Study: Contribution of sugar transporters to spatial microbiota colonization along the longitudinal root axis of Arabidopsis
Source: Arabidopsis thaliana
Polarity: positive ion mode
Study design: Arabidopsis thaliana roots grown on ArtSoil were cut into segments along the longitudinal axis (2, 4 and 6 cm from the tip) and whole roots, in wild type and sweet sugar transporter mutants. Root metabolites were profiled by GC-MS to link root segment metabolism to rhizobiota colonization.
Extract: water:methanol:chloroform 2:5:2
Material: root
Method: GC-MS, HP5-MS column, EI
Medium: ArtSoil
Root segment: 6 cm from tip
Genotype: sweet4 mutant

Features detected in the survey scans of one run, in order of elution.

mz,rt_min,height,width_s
230.1,16.24,3.4e3,2
190.1,16.24,3.2e3,2
161.0,16.24,2.7e3,2
215.0,16.24,2.6e3,2
293.1,16.25,7.4e3,2
507.3,16.25,6.8e3,2
189.0,16.25,5.0e3,2
130.0,16.25,4.5e3,3
157.0,16.25,2.6e3,2
231.0,16.25,2.5e3,2
419.2,16.25,2.9e3,2
295.1,16.26,3.4e3,2
282.0,16.26,4.9e3,2
503.1,16.26,3.0e3,2
400.9,16.26,2.4e3,2
281.0,16.26,1.5e4,2
341.0,16.26,5.4e3,2
429.1,16.26,5.1e3,2
283.0,16.26,3.2e3,2
415.0,16.26,3.2e3,2
326.9,16.26,2.2e3,3
358.1,16.27,8.0e3,2
232.1,16.27,1.4e4,2
132.0,16.36,3.5e3,2
117.0,16.36,6.3e3,2
327.2,16.36,5.4e3,2
144.9,16.36,1.9e3,2
413.1,16.39,2.4e3,2
129.0,16.43,4.2e3,3
84.0,16.43,2.2e3,3
189.0,16.43,1.9e3,3
103.0,16.44,8.2e3,3
157.0,16.44,4.9e3,2
262.1,16.44,3.9e3,2
229.0,16.44,3.4e3,2
97.0,16.44,2.1e3,3
173.0,16.44,1.8e3,2
217.1,16.44,1.3e4,2
327.3,16.44,1.2e4,2
191.0,16.44,3.1e3,5
89.0,16.44,2.3e3,3
83.0,16.44,1.9e3,2
307.1,16.44,1.9e3,2
292.1,16.48,2.5e3,2
290.1,16.48,7.5e3,2
305.1,16.48,2.6e3,2
316.1,16.50,3.5e3,2
293.1,16.55,4.5e3,2
206.0,16.55,2.5e3,2
205.1,16.55,5.6e3,2
111.0,16.59,2.2e3,2
157.1,16.59,7.5e3,2
97.0,16.59,3.1e3,3
155.1,16.59,3.0e3,2
139.1,16.60,3.2e3,2
229.1,16.60,2.3e3,2
83.0,16.60,2.1e3,2
319.1,16.64,4.2e3,4
295.0,16.68,2.3e3,2
221.1,16.68,4.2e3,2
143.0,16.69,2.1e3,3
126.0,16.69,7.2e3,3
97.0,16.69,4.2e3,3
83.0,16.69,2.7e3,3
155.0,16.70,4.9e3,2
139.1,16.70,4.6e3,2
111.1,16.70,4.0e3,2
229.1,16.70,3.5e3,3
157.1,16.70,1.0e4,3
231.1,16.70,2.4e3,2
247.1,16.70,2.4e3,2
218.0,16.75,3.3e3,4
221.0,16.78,1.9e3,2
157.1,16.86,8.3e3,2
155.1,16.86,4.2e3,2
123.0,16.86,3.3e3,1
164.1,16.86,3.1e3,2
136.0,16.86,3.0e3,2
111.1,16.86,2.9e3,2
337.2,16.86,1.4e4,1
67.0,16.86,1.0e4,2
81.1,16.86,9.9e3,2
129.0,16.86,8.6e3,6
95.1,16.86,8.4e3,2
97.1,16.86,5.6e3,3
145.0,16.86,5.5e3,6
83.1,16.86,5.4e3,2
109.1,16.86,5.4e3,2
150.0,16.86,5.4e3,2
82.1,16.86,4.8e3,2
80.1,16.86,4.8e3,2
135.1,16.86,4.6e3,1
178.1,16.86,4.3e3,1
121.0,16.86,3.9e3,2
110.0,16.86,3.7e3,2
229.1,16.86,3.5e3,2
220.2,16.86,3.4e3,2
94.1,16.86,3.4e3,2
139.1,16.86,3.3e3,2
68.1,16.86,3.3e3,2
